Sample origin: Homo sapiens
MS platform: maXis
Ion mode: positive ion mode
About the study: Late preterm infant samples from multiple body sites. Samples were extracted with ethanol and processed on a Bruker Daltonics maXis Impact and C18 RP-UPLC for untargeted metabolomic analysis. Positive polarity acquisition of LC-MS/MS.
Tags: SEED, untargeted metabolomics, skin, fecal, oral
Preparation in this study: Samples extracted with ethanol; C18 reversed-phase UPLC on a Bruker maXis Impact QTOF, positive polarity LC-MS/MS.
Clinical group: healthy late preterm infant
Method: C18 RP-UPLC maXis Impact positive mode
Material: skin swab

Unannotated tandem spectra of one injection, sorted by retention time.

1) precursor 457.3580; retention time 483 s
strong (>30%): 457.353
medium (5-30%): 421.349 455.354
weak (<5%): 105.033 133.101 149.061 422.353 433.188 437.348 439.359 440.357 455.289

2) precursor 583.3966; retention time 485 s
strong (>30%): 583.396
weak (<5%): 133.087 163.073 337.104 371.238 558.008 580.373 581.247 581.291 581.322 581.406

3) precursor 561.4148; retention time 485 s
strong (>30%): 559.386
medium (5-30%): 87.045 117.092 125.002 163.076 175.135 261.113 325.201

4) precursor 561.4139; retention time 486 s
strong (>30%): 559.387
medium (5-30%): 115.075 117.091 157.124 175.134 261.107 337.110

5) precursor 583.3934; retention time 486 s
strong (>30%): 583.396
weak (<5%): 133.086 233.177 337.109 447.298 558.021 580.368 581.315 581.392

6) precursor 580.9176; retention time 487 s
strong (>30%): 85.101 117.092 175.137 267.157 337.109 521.296 563.370 577.365 578.382 579.311 579.354 579.406

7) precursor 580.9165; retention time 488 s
strong (>30%): 175.133 232.135 267.157 337.112 389.255 577.396 577.895 579.365

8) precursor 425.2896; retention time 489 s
strong (>30%): 425.288
medium (5-30%): 180.988
weak (<5%): 162.978

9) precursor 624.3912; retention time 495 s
strong (>30%): 622.032
medium (5-30%): 540.008
weak (<5%): 477.991 558.020

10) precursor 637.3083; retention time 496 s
strong (>30%): 393.088 525.182 581.246 582.250 637.309
medium (5-30%): 147.117 337.025 394.091 469.121 526.186 583.251
weak (<5%): 239.047 295.111 325.198

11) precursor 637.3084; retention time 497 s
strong (>30%): 337.025 393.088 525.181 581.245 582.249 637.308
medium (5-30%): 147.118 325.198 394.093 469.121 526.185 583.253
weak (<5%): 239.047 337.109 338.029

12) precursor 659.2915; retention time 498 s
strong (>30%): 659.290
medium (5-30%): 601.315 657.452

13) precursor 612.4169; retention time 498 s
strong (>30%): 612.416
weak (<5%): 117.093 175.130 179.070 180.990 337.108 609.408 609.905

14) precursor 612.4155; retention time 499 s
strong (>30%): 612.417
weak (<5%): 99.009 117.091 133.090 175.133 283.260 317.176 608.877 609.347 609.402 609.844 609.921

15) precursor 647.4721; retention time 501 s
strong (>30%): 337.106 647.474
medium (5-30%): 338.110

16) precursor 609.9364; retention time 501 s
strong (>30%): 608.376
medium (5-30%): 117.092 175.132 209.061 233.081 233.177 337.104 371.234 389.253 401.298 417.249 445.319 606.465 607.416

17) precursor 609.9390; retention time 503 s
strong (>30%): 608.373
medium (5-30%): 117.091 175.135 209.056 313.199 337.109 367.113 384.284 389.253 445.316 489.345 533.363 607.407

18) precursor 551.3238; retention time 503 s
strong (>30%): 551.321
medium (5-30%): 449.251 451.268 477.251 549.310
weak (<5%): 89.058 133.088 177.117 253.065 337.101 338.106 421.182 450.261 452.271 478.248 493.235 495.253 496.265

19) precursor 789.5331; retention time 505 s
strong (>30%): 789.535
medium (5-30%): 337.106 365.136 551.319 552.314
weak (<5%): 445.242 475.324 787.433 787.510 787.935

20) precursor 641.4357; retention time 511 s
strong (>30%): 641.436
medium (5-30%): 325.199 337.105
weak (<5%): 169.031 213.053 326.207 327.205 338.111 639.389

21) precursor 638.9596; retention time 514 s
strong (>30%): 325.198 337.104 389.253 637.403
medium (5-30%): 117.090 175.134 186.125 309.274 310.289 326.204 331.212 338.111 447.304 635.431 636.436

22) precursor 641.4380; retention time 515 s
strong (>30%): 641.436
medium (5-30%): 325.201
weak (<5%): 117.092 233.171 313.201 326.201 331.207 337.104 338.107 389.252 447.296 505.341 563.380 639.387 639.421 639.886

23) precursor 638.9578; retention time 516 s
strong (>30%): 325.199 337.104 621.421
medium (5-30%): 117.090 157.103 175.131 177.116 313.202 326.205 338.114 389.254 401.288 447.290 505.333 506.328 563.359 635.425 637.448

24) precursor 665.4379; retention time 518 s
strong (>30%): 665.442
medium (5-30%): 323.088 325.201 339.248 365.144 367.112 401.288 525.283 663.472
weak (<5%): 136.059 357.274 402.288 445.315 446.327

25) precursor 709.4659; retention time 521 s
strong (>30%): 365.138 709.463
medium (5-30%): 323.088 337.106 366.141 401.290 445.317 707.406 707.495
weak (<5%): 339.251 357.269 367.113 367.142 402.298 706.495

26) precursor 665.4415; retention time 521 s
strong (>30%): 665.436
medium (5-30%): 323.089 337.106 365.139 401.289 662.483 663.395 663.460 663.901
weak (<5%): 136.060 325.197 357.260 402.288 445.313 463.248 663.339

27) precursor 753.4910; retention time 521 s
strong (>30%): 753.489
medium (5-30%): 367.112 401.286 445.312 751.519
weak (<5%): 323.057 323.087 337.106 463.242 507.265 751.460

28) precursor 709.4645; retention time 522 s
strong (>30%): 365.137 366.138 709.465
medium (5-30%): 323.087 337.107 367.116 401.288 707.407 707.496
weak (<5%): 357.258 367.145 402.294 445.313 481.257 489.343 507.274 706.393 706.445

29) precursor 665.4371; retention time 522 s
strong (>30%): 665.437
medium (5-30%): 323.085 325.202 337.101 357.260 401.291 445.314 663.384 663.467
weak (<5%): 339.252 365.134 437.233 481.254 525.279 663.919

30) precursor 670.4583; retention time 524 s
strong (>30%): 670.456
medium (5-30%): 667.436
weak (<5%): 175.133 325.205 365.138 366.140 389.251 667.509 668.410 668.444 668.512

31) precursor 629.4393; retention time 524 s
strong (>30%): 626.412 626.919
medium (5-30%): 115.077 117.094 311.187 329.194 337.104 369.227 387.237 447.298 503.323 561.367 627.410 627.915 629.441

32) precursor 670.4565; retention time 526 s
strong (>30%): 670.457
weak (<5%): 117.090 175.136 186.124 215.133 325.203 365.138 389.249 447.301 505.332 563.379 619.405 621.421 666.454 667.431 667.451 667.514 668.400 668.449

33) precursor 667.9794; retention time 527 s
strong (>30%): 665.440 666.444
medium (5-30%): 117.090 323.089 325.198 357.261 365.142 389.258 401.289 445.314 447.295 563.388 621.415
weak (<5%): 175.136 279.062 371.242 402.290 437.228 505.331 619.411 664.482 665.349

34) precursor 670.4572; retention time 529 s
strong (>30%): 670.458
weak (<5%): 117.092 157.105 175.133 186.130 233.172 325.194 331.208 365.139 366.140 389.251 407.208 447.295 505.332 563.376 617.305 621.424 667.443 667.932 668.382 668.456 668.523

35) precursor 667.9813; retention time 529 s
strong (>30%): 665.441 666.441
medium (5-30%): 117.091 157.104 175.137 233.170 279.060 357.263 365.134 389.248 401.284 437.226 447.301 505.346 621.416 665.357
weak (<5%): 313.201 323.084 325.204 339.254 358.266 366.138 393.203 445.315 448.312 563.373 564.377 622.040

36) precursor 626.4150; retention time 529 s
strong (>30%): 623.035
medium (5-30%): 541.011 624.038 626.413
weak (<5%): 478.993 559.023 622.029

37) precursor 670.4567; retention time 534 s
strong (>30%): 670.456
medium (5-30%): 365.136 667.396 667.449
weak (<5%): 115.075 117.091 175.136 186.122 197.010 325.196 337.104 407.197 447.295 666.437 668.419

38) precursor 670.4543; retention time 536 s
strong (>30%): 670.454
medium (5-30%): 115.077 169.015 325.197 365.136 667.417 668.409 668.448 668.931
weak (<5%): 197.005 407.201

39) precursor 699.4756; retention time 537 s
strong (>30%): 699.478
weak (<5%): 115.077 117.091 175.133 233.174 313.199 337.105 389.253 447.297 505.343 563.386 621.422 679.459 697.422 697.481

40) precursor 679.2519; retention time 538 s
strong (>30%): 337.104 365.136
medium (5-30%): 117.091 338.109 366.140
weak (<5%): 87.046 108.086 157.124 175.134 233.177 367.141

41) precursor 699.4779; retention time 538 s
strong (>30%): 699.478
weak (<5%): 117.094 157.121 175.133 186.122 215.142 311.297 313.200 331.205 337.104 389.251 447.299 448.290 503.320 505.342 506.338 621.417 622.411 679.470 696.422 696.906 697.415 697.475

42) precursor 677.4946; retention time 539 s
strong (>30%): 337.106 365.136
medium (5-30%): 108.086 117.090 366.140
weak (<5%): 87.045 175.134 338.108

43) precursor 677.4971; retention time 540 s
strong (>30%): 337.105 365.136
medium (5-30%): 108.086 117.092 157.121 175.133 338.110 366.139
weak (<5%): 87.045 99.082 115.074 233.176

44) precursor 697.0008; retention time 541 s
strong (>30%): 117.090 157.121 175.135 186.124 233.175 313.200 331.209 337.105 371.244 389.254 447.293 505.337 563.379 564.375 621.420 679.460 693.469 695.457
medium (5-30%): 445.283 680.461

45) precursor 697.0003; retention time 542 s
strong (>30%): 384.326 389.251 401.351 505.338 563.377 665.600
medium (5-30%): 99.079 115.075 117.090 157.103 175.134 186.125 233.178 337.104 355.302 447.288 621.419 679.457 693.455 694.474 695.450

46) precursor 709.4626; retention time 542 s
strong (>30%): 365.136 709.465
medium (5-30%): 337.105 357.258 366.138 707.485
weak (<5%): 117.093 175.132 323.089 367.131 401.283 706.463

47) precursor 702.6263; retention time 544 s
strong (>30%): 384.327 401.353 699.476 699.978 700.481
medium (5-30%): 355.299 365.135 385.330 402.357 665.598 666.602 698.971 700.983
weak (<5%): 105.070 386.335

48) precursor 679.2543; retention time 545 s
strong (>30%): 337.106 365.137
medium (5-30%): 338.109 364.357 366.140 381.384 645.631 646.636 677.444
weak (<5%): 87.045 115.076 117.089 382.388

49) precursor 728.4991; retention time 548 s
strong (>30%): 728.498
medium (5-30%): 725.495 725.832 726.169 726.499
weak (<5%): 115.075 117.092 175.132 186.126 389.249 447.294 563.380 724.975 725.976 726.831

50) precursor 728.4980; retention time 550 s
strong (>30%): 728.499
medium (5-30%): 725.496 725.827
weak (<5%): 117.092 157.102 175.130 186.123 233.177 337.107 389.260 447.297 448.289 505.337 506.336 563.368 621.421 679.458 724.967 725.773 726.167 726.503 726.837

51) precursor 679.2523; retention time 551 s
strong (>30%): 337.104 365.137
medium (5-30%): 338.110 366.141 381.385 645.632
weak (<5%): 364.357 367.144 646.630
